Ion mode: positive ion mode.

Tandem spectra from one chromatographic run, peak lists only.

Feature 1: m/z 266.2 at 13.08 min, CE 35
# MAJOR [above 50% of base peak]
202.1 / 238.1
# MODERATE [15-50%]
248.1 / 249.1 / 250.1 / 251.2
# MINOR [below 15%]
160.9 / 223.0 / 225.1 / 239.0

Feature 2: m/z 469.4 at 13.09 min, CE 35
# MAJOR [above 50% of base peak]
340.1 / 459.9
# MODERATE [15-50%]
307.0 / 313.1 / 355.3 / 361.2 / 440.6 / 442.0 / 450.7 / 451.3

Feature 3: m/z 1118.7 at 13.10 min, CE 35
# MAJOR [above 50% of base peak]
731.4
# MODERATE [15-50%]
1020.4

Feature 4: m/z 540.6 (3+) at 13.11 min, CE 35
# MAJOR [above 50% of base peak]
336.0 / 411.1
# MODERATE [15-50%]
337.1 / 736.4
# MINOR [below 15%]
233.1 / 378.3 / 442.9 / 444.2 / 662.5 / 703.0

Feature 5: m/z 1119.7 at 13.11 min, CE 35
# MAJOR [above 50% of base peak]
1075.4

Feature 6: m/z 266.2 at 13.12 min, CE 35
# MAJOR [above 50% of base peak]
202.1 / 238.1
# MODERATE [15-50%]
166.0 / 238.9 / 248.0 / 249.0 / 250.3 / 251.1
# MINOR [below 15%]
220.2 / 225.1

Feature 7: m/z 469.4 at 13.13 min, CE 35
# MAJOR [above 50% of base peak]
307.3 / 335.2 / 379.0 / 410.9 / 451.1
# MODERATE [15-50%]
308.1 / 405.4 / 424.8 / 427.7 / 452.0

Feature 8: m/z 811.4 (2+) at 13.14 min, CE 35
# MAJOR [above 50% of base peak]
680.1 / 736.3 / 737.0
# MODERATE [15-50%]
666.1 / 681.0 / 788.6 / 1164.5 / 1165.5
# MINOR [below 15%]
722.7 / 787.9

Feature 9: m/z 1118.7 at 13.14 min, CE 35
# MAJOR [above 50% of base peak]
667.2 / 986.3

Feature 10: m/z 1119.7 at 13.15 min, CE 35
# MAJOR [above 50% of base peak]
894.1 / 935.2

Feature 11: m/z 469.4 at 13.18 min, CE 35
# MAJOR [above 50% of base peak]
307.3 / 308.2 / 445.9 / 451.1
# MODERATE [15-50%]
401.2 / 427.6 / 432.8 / 433.5 / 451.9 / 459.7

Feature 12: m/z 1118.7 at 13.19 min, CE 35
# MAJOR [above 50% of base peak]
1074.5

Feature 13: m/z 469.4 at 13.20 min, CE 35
# MAJOR [above 50% of base peak]
451.1
# MODERATE [15-50%]
165.2 / 268.1 / 306.9 / 340.0 / 376.7 / 412.5 / 430.6 / 433.3 / 460.2

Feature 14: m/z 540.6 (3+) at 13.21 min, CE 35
# MAJOR [above 50% of base peak]
336.0 / 411.1
# MODERATE [15-50%]
443.3 / 491.3 / 582.4 / 736.5
# MINOR [below 15%]
333.8 / 335.2 / 346.4 / 509.8

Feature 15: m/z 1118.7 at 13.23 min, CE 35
# MAJOR [above 50% of base peak]
960.8 / 1015.4
# MODERATE [15-50%]
956.3

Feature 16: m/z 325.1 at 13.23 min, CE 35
# MAJOR [above 50% of base peak]
268.2
# MODERATE [15-50%]
146.2 / 269.3 / 307.6 / 308.2

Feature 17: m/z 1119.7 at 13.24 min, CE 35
# MAJOR [above 50% of base peak]
821.1 / 877.6
# MODERATE [15-50%]
987.2

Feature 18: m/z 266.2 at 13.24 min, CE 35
# MAJOR [above 50% of base peak]
201.9 / 238.0
# MODERATE [15-50%]
248.0 / 251.0
# MINOR [below 15%]
220.2 / 223.0 / 224.9 / 238.9 / 249.0 / 249.9

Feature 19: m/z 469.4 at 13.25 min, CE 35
# MAJOR [above 50% of base peak]
235.3 / 375.7 / 423.1 / 451.4 / 452.4 / 453.1 / 460.5
# MODERATE [15-50%]
275.0 / 340.0 / 428.1

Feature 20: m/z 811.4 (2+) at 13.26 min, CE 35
# MAJOR [above 50% of base peak]
736.6
# MODERATE [15-50%]
680.1 / 737.5
# MINOR [below 15%]
666.5 / 681.0 / 722.7 / 787.8 / 788.6 / 1164.6 / 1165.6

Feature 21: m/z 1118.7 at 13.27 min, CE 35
# MAJOR [above 50% of base peak]
768.7 / 931.5

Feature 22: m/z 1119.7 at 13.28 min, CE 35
# MAJOR [above 50% of base peak]
993.8 / 1021.2
# MODERATE [15-50%]
877.6 / 1073.5
# MINOR [below 15%]
797.0

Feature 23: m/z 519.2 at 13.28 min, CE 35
# MAJOR [above 50% of base peak]
417.2 / 501.1 / 509.7
# MODERATE [15-50%]
180.3 / 328.2 / 339.5 / 369.1 / 371.1 / 387.2 / 488.6

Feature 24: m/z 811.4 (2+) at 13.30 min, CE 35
# MAJOR [above 50% of base peak]
736.6
# MODERATE [15-50%]
680.1 / 737.5 / 788.1 / 1164.5
# MINOR [below 15%]
666.2 / 681.1 / 722.7 / 1065.5 / 1165.5

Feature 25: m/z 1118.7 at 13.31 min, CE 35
# MAJOR [above 50% of base peak]
861.1

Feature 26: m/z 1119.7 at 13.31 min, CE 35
# MAJOR [above 50% of base peak]
629.1 / 1072.3
# MODERATE [15-50%]
987.0

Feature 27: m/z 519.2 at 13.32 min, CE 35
# MAJOR [above 50% of base peak]
454.9 / 475.3 / 501.2 / 507.0
# MODERATE [15-50%]
325.1 / 339.8 / 467.3 / 472.8 / 483.0 / 483.9

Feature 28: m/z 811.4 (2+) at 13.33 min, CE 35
# MAJOR [above 50% of base peak]
680.1 / 736.3 / 737.0
# MODERATE [15-50%]
666.1 / 722.7 / 788.1 / 1164.5 / 1165.6
# MINOR [below 15%]
681.1 / 793.7

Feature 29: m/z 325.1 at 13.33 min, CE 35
# MAJOR [above 50% of base peak]
146.1 / 268.1 / 307.9
# MODERATE [15-50%]
269.3
# MINOR [below 15%]
306.8

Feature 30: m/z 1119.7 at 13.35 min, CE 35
# MAJOR [above 50% of base peak]
866.3 / 910.7

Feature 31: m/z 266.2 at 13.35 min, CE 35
# MAJOR [above 50% of base peak]
202.0 / 237.9
# MODERATE [15-50%]
248.1 / 249.2 / 251.1
# MINOR [below 15%]
166.0 / 174.2 / 225.1 / 239.0 / 250.2

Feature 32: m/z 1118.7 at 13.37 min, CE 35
# MAJOR [above 50% of base peak]
667.5 / 890.6 / 1093.7

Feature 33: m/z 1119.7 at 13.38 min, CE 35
# MAJOR [above 50% of base peak]
744.1 / 1062.5
# MODERATE [15-50%]
693.1 / 702.0 / 911.8 / 1049.9

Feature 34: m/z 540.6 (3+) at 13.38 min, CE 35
# MAJOR [above 50% of base peak]
336.3 / 411.2
# MODERATE [15-50%]
319.2 / 366.1 / 736.4
# MINOR [below 15%]
232.4 / 378.3 / 467.3 / 504.7 / 801.9

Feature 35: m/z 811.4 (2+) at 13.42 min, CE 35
# MAJOR [above 50% of base peak]
736.7
# MODERATE [15-50%]
679.9 / 680.6 / 737.6 / 788.5 / 1165.6
# MINOR [below 15%]
666.1 / 722.8 / 794.0 / 1164.5

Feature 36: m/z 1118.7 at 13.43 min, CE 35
# MAJOR [above 50% of base peak]
540.0 / 682.6 / 905.8

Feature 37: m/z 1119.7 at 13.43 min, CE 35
# MAJOR [above 50% of base peak]
1053.5
# MODERATE [15-50%]
1080.7

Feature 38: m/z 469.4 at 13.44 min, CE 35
# MAJOR [above 50% of base peak]
451.1 / 455.9
# MODERATE [15-50%]
150.2 / 307.2 / 340.3 / 379.0 / 409.1 / 413.1 / 425.4 / 460.4

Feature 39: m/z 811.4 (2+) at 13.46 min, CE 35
# MAJOR [above 50% of base peak]
736.7
# MODERATE [15-50%]
679.8 / 680.5 / 737.4 / 788.2
# MINOR [below 15%]
666.1 / 722.7 / 793.7 / 1164.6 / 1165.6

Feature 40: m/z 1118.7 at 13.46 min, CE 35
# MAJOR [above 50% of base peak]
1041.2
# MODERATE [15-50%]
1101.5

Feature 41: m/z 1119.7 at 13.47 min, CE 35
# MAJOR [above 50% of base peak]
971.7
# MODERATE [15-50%]
1010.3
# MINOR [below 15%]
673.9

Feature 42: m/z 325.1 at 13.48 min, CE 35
# MAJOR [above 50% of base peak]
146.1 / 307.8
# MODERATE [15-50%]
268.2 / 269.2
# MINOR [below 15%]
306.7

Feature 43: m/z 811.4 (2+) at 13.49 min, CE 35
# MAJOR [above 50% of base peak]
680.6 / 736.3 / 737.0
# MODERATE [15-50%]
666.1 / 679.8 / 722.7 / 788.2 / 1164.5 / 1165.5
# MINOR [below 15%]
793.2

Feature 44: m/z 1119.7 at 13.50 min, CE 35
# MAJOR [above 50% of base peak]
789.4 / 1055.5
# MINOR [below 15%]
628.4 / 947.8 / 1075.2

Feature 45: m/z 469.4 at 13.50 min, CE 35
# MAJOR [above 50% of base peak]
308.2 / 451.1
# MODERATE [15-50%]
296.2 / 307.2 / 377.1 / 394.0 / 403.2 / 422.9 / 424.6 / 444.6

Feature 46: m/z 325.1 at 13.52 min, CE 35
# MAJOR [above 50% of base peak]
146.1 / 307.9
# MODERATE [15-50%]
268.2 / 307.1
# MINOR [below 15%]
269.2

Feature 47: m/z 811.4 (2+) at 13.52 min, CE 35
# MAJOR [above 50% of base peak]
736.6
# MODERATE [15-50%]
680.1 / 737.5 / 788.2 / 1164.5
# MINOR [below 15%]
666.6 / 681.0 / 722.5 / 723.3 / 1165.5

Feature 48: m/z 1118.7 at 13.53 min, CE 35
# MAJOR [above 50% of base peak]
647.9 / 971.3 / 1042.3
# MODERATE [15-50%]
893.7 / 1100.3

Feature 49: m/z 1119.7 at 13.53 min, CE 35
# MAJOR [above 50% of base peak]
895.1 / 1032.2

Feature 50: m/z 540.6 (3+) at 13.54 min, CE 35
# MAJOR [above 50% of base peak]
411.2
# MODERATE [15-50%]
190.1 / 327.2 / 336.2 / 369.1 / 378.1 / 522.2 / 582.9 / 705.5 / 736.3

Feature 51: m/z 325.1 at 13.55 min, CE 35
# MAJOR [above 50% of base peak]
146.1 / 307.9
# MODERATE [15-50%]
268.2 / 307.2
# MINOR [below 15%]
269.2

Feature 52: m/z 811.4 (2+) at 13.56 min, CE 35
# MAJOR [above 50% of base peak]
680.1 / 736.3 / 737.0
# MODERATE [15-50%]
666.1 / 722.7 / 788.1 / 1164.5 / 1165.6
# MINOR [below 15%]
680.9 / 793.8

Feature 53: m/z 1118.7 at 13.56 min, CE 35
# MAJOR [above 50% of base peak]
655.1 / 667.4

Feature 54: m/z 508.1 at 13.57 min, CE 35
# MAJOR [above 50% of base peak]
225.1 / 345.8
# MINOR [below 15%]
183.2 / 207.1 / 284.1 / 369.0 / 386.4 / 387.1

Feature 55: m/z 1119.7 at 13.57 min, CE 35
# MAJOR [above 50% of base peak]
849.5 / 986.9 / 1074.6 / 1091.8
# MODERATE [15-50%]
415.5 / 715.3 / 848.5

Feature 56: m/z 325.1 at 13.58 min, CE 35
# MAJOR [above 50% of base peak]
146.1 / 268.2 / 307.7
# MODERATE [15-50%]
269.3
# MINOR [below 15%]
306.3

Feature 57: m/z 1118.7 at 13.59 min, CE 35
# MAJOR [above 50% of base peak]
728.2

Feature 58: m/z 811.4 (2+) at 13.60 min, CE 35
# MAJOR [above 50% of base peak]
680.1 / 737.1
# MODERATE [15-50%]
666.2 / 736.3 / 788.2 / 1164.5
# MINOR [below 15%]
680.9 / 722.7 / 793.3 / 1165.6

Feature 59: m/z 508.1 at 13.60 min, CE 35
# MAJOR [above 50% of base peak]
225.1 / 345.8
# MODERATE [15-50%]
207.1
# MINOR [below 15%]
183.1 / 284.0 / 369.1 / 386.5 / 387.1 / 490.0

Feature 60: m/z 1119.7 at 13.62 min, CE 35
# MAJOR [above 50% of base peak]
735.5 / 798.4 / 963.5
# MODERATE [15-50%]
668.1
# MINOR [below 15%]
1101.7

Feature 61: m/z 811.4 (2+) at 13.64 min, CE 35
# MAJOR [above 50% of base peak]
680.4 / 736.7
# MODERATE [15-50%]
679.8 / 737.5 / 788.3
# MINOR [below 15%]
666.3 / 722.8 / 1066.5 / 1164.5 / 1165.6

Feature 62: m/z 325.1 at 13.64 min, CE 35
# MAJOR [above 50% of base peak]
146.1 / 268.1 / 307.8
# MODERATE [15-50%]
269.1
# MINOR [below 15%]
306.8

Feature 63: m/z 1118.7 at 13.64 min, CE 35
# MAJOR [above 50% of base peak]
666.1 / 1052.3
# MODERATE [15-50%]
798.6 / 888.1 / 1084.6

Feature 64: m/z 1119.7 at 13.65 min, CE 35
# MAJOR [above 50% of base peak]
988.3
# MODERATE [15-50%]
500.2 / 533.1 / 957.4
# MINOR [below 15%]
666.7

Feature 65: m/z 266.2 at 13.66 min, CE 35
# MAJOR [above 50% of base peak]
202.0 / 238.0 / 248.2
# MODERATE [15-50%]
166.0 / 223.0 / 249.0 / 250.2 / 251.0
# MINOR [below 15%]
138.2 / 239.1

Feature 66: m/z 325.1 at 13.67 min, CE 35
# MAJOR [above 50% of base peak]
146.1 / 307.9
# MODERATE [15-50%]
268.2 / 307.1
# MINOR [below 15%]
269.2

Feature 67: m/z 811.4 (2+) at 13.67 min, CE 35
# MAJOR [above 50% of base peak]
736.6
# MODERATE [15-50%]
680.1 / 737.5 / 1164.6
# MINOR [below 15%]
666.5 / 681.0 / 722.7 / 787.8 / 788.6 / 1165.7

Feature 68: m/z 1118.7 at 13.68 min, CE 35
# MAJOR [above 50% of base peak]
528.3 / 578.3 / 1082.8
# MODERATE [15-50%]
889.2 / 1091.0 / 1100.9

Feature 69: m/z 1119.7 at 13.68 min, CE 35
# MAJOR [above 50% of base peak]
855.1 / 968.6 / 1008.5 / 1027.4
# MODERATE [15-50%]
972.8

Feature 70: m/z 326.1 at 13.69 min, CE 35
# MAJOR [above 50% of base peak]
146.1 / 147.2 / 308.5 / 309.1
# MODERATE [15-50%]
269.1 / 282.1 / 307.7
# MINOR [below 15%]
270.3

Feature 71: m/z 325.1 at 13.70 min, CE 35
# MAJOR [above 50% of base peak]
146.1 / 307.9
# MODERATE [15-50%]
307.2
# MINOR [below 15%]
268.2

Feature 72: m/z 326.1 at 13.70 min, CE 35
# MAJOR [above 50% of base peak]
146.1 / 147.2 / 308.9
# MODERATE [15-50%]
269.2
# MINOR [below 15%]
268.3 / 270.3 / 282.1 / 307.5 / 308.1

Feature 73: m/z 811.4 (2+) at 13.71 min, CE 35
# MAJOR [above 50% of base peak]
680.1 / 736.6
# MODERATE [15-50%]
737.5 / 788.2
# MINOR [below 15%]
666.5 / 680.9 / 723.0 / 793.3 / 1164.5 / 1165.5

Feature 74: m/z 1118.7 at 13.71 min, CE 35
# MAJOR [above 50% of base peak]
610.5
# MODERATE [15-50%]
742.5
# MINOR [below 15%]
520.2 / 648.8

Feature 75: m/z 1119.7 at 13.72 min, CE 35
# MAJOR [above 50% of base peak]
777.1 / 904.5
# MODERATE [15-50%]
776.0 / 855.1

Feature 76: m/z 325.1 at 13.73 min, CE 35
# MAJOR [above 50% of base peak]
146.1 / 307.8
# MINOR [below 15%]
306.9

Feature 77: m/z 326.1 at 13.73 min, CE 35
# MAJOR [above 50% of base peak]
147.2 / 269.2 / 309.0
# MODERATE [15-50%]
146.1 / 282.1 / 308.3
# MINOR [below 15%]
268.3 / 270.2 / 307.3

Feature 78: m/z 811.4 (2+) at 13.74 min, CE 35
# MAJOR [above 50% of base peak]
737.0
# MODERATE [15-50%]
666.2 / 679.8 / 680.5 / 736.2 / 788.3 / 1165.5
# MINOR [below 15%]
722.8 / 789.0 / 1164.5

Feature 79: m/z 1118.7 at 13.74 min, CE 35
# MAJOR [above 50% of base peak]
836.7 / 886.7 / 1016.7
# MODERATE [15-50%]
904.5 / 938.4 / 1074.4
# MINOR [below 15%]
956.4

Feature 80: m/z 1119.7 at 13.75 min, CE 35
# MAJOR [above 50% of base peak]
848.2
# MODERATE [15-50%]
989.0
# MINOR [below 15%]
776.2 / 1034.5 / 1061.8

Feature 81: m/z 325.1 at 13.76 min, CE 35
# MAJOR [above 50% of base peak]
146.1 / 307.8
# MINOR [below 15%]
268.2 / 269.3 / 306.8

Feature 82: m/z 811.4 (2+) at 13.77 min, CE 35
# MAJOR [above 50% of base peak]
736.3 / 737.1
# MODERATE [15-50%]
679.8 / 680.5 / 722.7 / 788.6 / 1164.5
# MINOR [below 15%]
666.1 / 793.6 / 1165.6

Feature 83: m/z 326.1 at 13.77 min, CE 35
# MAJOR [above 50% of base peak]
269.2 / 282.1
# MODERATE [15-50%]
146.0 / 147.1 / 268.4 / 270.3 / 308.3 / 309.0
# MINOR [below 15%]
284.0 / 307.3

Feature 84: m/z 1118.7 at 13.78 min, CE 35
# MAJOR [above 50% of base peak]
1100.3
# MODERATE [15-50%]
527.8 / 754.6
# MINOR [below 15%]
648.3 / 1053.5 / 1054.4

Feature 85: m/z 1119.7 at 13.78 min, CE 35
# MAJOR [above 50% of base peak]
1005.6 / 1101.7
# MODERATE [15-50%]
565.4 / 1020.2

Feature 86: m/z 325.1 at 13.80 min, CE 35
# MAJOR [above 50% of base peak]
146.2 / 307.9
# MODERATE [15-50%]
268.2 / 269.2 / 307.2

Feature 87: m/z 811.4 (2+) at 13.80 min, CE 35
# MAJOR [above 50% of base peak]
736.7
# MODERATE [15-50%]
679.8 / 680.5 / 737.5
# MINOR [below 15%]
666.1 / 722.8 / 788.2 / 793.3 / 1164.6 / 1165.6

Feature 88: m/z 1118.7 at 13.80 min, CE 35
# MAJOR [above 50% of base peak]
956.4
# MODERATE [15-50%]
535.1 / 742.6 / 886.7
# MINOR [below 15%]
667.1

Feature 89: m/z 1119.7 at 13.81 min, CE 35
# MAJOR [above 50% of base peak]
796.8 / 991.6

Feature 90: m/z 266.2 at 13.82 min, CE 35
# MAJOR [above 50% of base peak]
202.0 / 238.0 / 248.1
# MODERATE [15-50%]
166.0 / 223.1 / 249.1 / 251.1
# MINOR [below 15%]
225.1 / 243.2 / 250.0

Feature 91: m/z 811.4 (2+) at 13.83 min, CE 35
# MAJOR [above 50% of base peak]
736.7
# MODERATE [15-50%]
680.2 / 723.0 / 737.5 / 788.3
# MINOR [below 15%]
666.4 / 681.0 / 793.7 / 1164.5 / 1165.6

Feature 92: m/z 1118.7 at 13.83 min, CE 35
# MAJOR [above 50% of base peak]
344.5 / 990.7
# MODERATE [15-50%]
546.9 / 595.4

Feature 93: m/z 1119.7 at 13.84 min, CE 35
# MAJOR [above 50% of base peak]
707.1 / 1061.8
# MODERATE [15-50%]
887.9 / 893.5

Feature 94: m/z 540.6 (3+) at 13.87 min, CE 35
# MAJOR [above 50% of base peak]
736.4
# MODERATE [15-50%]
379.2 / 523.4
# MINOR [below 15%]
369.3 / 410.6 / 455.0 / 463.3 / 524.3 / 679.9 / 745.2

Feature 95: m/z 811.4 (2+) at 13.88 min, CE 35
# MAJOR [above 50% of base peak]
736.6
# MODERATE [15-50%]
680.1 / 737.6 / 788.5
# MINOR [below 15%]
666.5 / 681.0 / 722.7 / 793.6 / 1164.5 / 1165.6

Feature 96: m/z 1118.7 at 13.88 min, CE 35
# MAJOR [above 50% of base peak]
972.9
# MODERATE [15-50%]
636.4 / 778.6 / 1004.4

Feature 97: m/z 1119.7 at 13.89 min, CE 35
# MAJOR [above 50% of base peak]
876.5 / 929.5 / 1092.9 / 1101.7
# MODERATE [15-50%]
631.5 / 921.4

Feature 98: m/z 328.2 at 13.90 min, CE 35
# MAJOR [above 50% of base peak]
310.7
# MODERATE [15-50%]
118.2 / 148.5 / 149.2 / 166.1
# MINOR [below 15%]
103.1 / 284.2 / 309.6

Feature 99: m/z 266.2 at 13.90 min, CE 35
# MAJOR [above 50% of base peak]
202.0 / 238.1 / 249.1
# MODERATE [15-50%]
225.2 / 248.1 / 251.1
# MINOR [below 15%]
166.1 / 208.7 / 250.2 / 257.5

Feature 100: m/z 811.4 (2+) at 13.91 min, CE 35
# MAJOR [above 50% of base peak]
736.7
# MODERATE [15-50%]
680.1 / 737.5 / 788.2
# MINOR [below 15%]
666.0 / 681.0 / 722.8 / 793.2 / 1164.5 / 1165.6
